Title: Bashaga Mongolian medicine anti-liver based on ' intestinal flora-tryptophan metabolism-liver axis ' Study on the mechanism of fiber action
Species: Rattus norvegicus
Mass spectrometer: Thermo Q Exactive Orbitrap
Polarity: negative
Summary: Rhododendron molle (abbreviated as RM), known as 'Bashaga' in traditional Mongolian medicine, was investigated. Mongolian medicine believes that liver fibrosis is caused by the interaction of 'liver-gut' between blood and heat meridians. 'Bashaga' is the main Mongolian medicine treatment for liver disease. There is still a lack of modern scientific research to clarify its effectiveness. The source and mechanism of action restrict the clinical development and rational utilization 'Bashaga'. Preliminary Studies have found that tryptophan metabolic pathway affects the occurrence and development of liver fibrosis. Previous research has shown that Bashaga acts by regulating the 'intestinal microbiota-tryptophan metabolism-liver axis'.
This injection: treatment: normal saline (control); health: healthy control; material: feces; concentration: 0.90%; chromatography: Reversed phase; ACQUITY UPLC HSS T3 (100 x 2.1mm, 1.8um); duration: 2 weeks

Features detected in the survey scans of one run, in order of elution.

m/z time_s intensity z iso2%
576.9756 751 9.2e4 - -
115.9139 751 6.8e4 - -
161.9391 751 6.0e4 - -
143.0352 751 1.7e4 - -
505.2995 753 5.8e4 - -
495.1392 753 2.0e4 - -
232.9400 753 1.5e4 - -
739.7657 755 1.3e5 - -
467.4102 755 5.1e4 - -
254.7937 755 4.2e4 - -
256.7909 755 1.6e4 - -
909.7201 762 5.3e4 - -
569.8111 764 2.8e5 - -
654.7887 764 2.0e5 1 -
118.9256 764 1.8e5 - -
218.8244 764 1.7e5 - -
598.9164 764 7.6e4 - -
635.2588 764 6.7e4 - -
183.9159 764 4.2e4 - -
230.9859 764 3.5e4 - -
261.8388 766 1.0e5 - -
568.7691 766 3.7e4 - -
484.8337 770 4.3e5 - -
423.2572 770 6.9e4 - -
235.8196 772 3.7e5 - -
253.7937 772 1.6e5 - -
200.8854 772 1.5e5 - -
255.7907 772 1.4e5 - -
237.8167 772 1.4e5 - -
737.7231 772 8.0e4 - -
511.3098 772 4.7e4 - -
